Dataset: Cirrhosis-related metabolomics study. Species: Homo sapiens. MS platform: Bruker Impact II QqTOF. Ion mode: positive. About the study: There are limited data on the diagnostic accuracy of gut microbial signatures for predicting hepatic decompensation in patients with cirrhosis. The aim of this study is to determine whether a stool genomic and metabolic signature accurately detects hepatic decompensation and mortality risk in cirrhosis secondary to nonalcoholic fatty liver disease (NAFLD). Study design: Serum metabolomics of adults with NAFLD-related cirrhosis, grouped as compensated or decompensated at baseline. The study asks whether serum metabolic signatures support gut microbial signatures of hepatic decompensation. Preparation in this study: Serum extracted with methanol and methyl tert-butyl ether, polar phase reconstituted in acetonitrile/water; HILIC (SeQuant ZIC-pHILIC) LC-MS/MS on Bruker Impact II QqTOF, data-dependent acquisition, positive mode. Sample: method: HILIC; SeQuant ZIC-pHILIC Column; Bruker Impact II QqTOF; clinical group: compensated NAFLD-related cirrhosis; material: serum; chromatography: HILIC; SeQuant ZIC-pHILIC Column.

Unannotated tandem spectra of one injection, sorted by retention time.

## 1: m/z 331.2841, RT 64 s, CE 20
m/e                RelativeIntensity
-------------------------------------
91.055             1000
149.024            495

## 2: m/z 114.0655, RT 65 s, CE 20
m/e                RelativeIntensity
-------------------------------------
70.066             1000
114.067            478

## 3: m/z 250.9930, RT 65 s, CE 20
m/e                RelativeIntensity
-------------------------------------
196.966            405
223.978            1000
241.986            821

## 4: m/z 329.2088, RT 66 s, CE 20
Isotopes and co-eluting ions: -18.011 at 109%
m/e                RelativeIntensity
-------------------------------------
91.054             1000

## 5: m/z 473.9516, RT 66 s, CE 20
m/e                RelativeIntensity
-------------------------------------
473.960            1000

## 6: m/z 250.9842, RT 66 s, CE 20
m/e                RelativeIntensity
-------------------------------------
196.966            607
223.976            1000
241.987            863
250.987            375

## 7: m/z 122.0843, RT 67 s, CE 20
m/e                RelativeIntensity
-------------------------------------
122.097            1000

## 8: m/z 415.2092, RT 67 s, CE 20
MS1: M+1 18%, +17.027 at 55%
m/e                RelativeIntensity
-------------------------------------
119.086            1000

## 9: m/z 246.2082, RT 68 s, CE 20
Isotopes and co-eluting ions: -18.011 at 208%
m/e                RelativeIntensity
-------------------------------------
246.207            1000

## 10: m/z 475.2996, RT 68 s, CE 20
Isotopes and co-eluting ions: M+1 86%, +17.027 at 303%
m/e                RelativeIntensity
-------------------------------------
363.172            1000

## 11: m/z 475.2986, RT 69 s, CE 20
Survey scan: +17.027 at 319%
m/e                RelativeIntensity
-------------------------------------
363.174            1000

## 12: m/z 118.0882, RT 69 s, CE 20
m/e                RelativeIntensity
-------------------------------------
72.081             1000

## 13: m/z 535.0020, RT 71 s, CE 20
m/e                RelativeIntensity
-------------------------------------
475.302            1000

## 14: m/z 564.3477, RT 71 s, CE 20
m/e                RelativeIntensity
-------------------------------------
90.055             956
363.171            579
419.238            539
475.298            1000
564.350            632

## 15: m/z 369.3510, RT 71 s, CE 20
m/e                RelativeIntensity
-------------------------------------
369.352            1000

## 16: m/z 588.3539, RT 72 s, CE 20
m/e                RelativeIntensity
-------------------------------------
114.067            1000
116.071            236
118.088            110

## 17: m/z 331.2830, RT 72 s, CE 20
m/e                RelativeIntensity
-------------------------------------
91.054             1000
149.026            393

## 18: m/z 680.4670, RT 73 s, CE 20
m/e                RelativeIntensity
-------------------------------------
607.398            228
608.398            106
663.456            1000
664.458            488
665.466            148

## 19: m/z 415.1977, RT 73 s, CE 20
m/e                RelativeIntensity
-------------------------------------
119.086            1000

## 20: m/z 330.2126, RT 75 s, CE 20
m/e                RelativeIntensity
-------------------------------------
91.054             1000

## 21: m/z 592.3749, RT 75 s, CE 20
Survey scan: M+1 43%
m/e                RelativeIntensity
-------------------------------------
116.072            823
118.087            1000
592.372            768

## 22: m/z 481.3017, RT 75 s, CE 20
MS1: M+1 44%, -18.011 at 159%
m/e                RelativeIntensity
-------------------------------------
463.287            1000

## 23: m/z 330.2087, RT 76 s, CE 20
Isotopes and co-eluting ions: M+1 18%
m/e                RelativeIntensity
-------------------------------------
91.055             1000

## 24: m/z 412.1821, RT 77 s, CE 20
m/e                RelativeIntensity
-------------------------------------
119.087            1000
332.221            859

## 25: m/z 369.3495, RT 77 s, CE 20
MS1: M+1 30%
m/e                RelativeIntensity
-------------------------------------
107.071            528
369.351            1000

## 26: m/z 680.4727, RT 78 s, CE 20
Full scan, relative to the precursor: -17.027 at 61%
m/e                RelativeIntensity
-------------------------------------
607.390            217
663.456            1000
664.457            542

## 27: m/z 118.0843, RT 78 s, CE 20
m/e                RelativeIntensity
-------------------------------------
72.081             1000

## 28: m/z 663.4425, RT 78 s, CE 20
m/e                RelativeIntensity
-------------------------------------
607.393            1000

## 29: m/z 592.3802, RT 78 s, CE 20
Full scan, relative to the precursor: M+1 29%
m/e                RelativeIntensity
-------------------------------------
118.086            1000

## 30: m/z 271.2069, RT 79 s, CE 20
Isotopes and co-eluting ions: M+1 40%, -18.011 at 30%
m/e                RelativeIntensity
-------------------------------------
253.194            1000

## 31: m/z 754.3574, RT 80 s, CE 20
m/e                RelativeIntensity
-------------------------------------
271.206            457
288.232            1000
289.235            224
290.248            345

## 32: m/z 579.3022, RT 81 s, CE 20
m/e                RelativeIntensity
-------------------------------------
288.232            1000

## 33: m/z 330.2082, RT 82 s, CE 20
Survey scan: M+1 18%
m/e                RelativeIntensity
-------------------------------------
91.055             1000

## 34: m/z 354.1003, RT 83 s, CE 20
m/e                RelativeIntensity
-------------------------------------
274.142            919
354.102            1000

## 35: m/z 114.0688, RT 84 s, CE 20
m/e                RelativeIntensity
-------------------------------------
114.066            1000

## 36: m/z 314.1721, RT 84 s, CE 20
m/e                RelativeIntensity
-------------------------------------
91.054             1000

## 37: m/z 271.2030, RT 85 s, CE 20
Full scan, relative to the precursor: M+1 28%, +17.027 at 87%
m/e                RelativeIntensity
-------------------------------------
107.086            782
253.195            1000

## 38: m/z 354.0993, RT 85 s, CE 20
m/e                RelativeIntensity
-------------------------------------
189.055            567
274.142            1000
354.101            833

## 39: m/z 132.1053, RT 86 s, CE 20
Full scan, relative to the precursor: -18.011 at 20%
m/e                RelativeIntensity
-------------------------------------
86.097             1000
89.070             271

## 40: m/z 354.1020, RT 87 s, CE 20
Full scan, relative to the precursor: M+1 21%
m/e                RelativeIntensity
-------------------------------------
189.055            396
274.145            1000
354.103            938
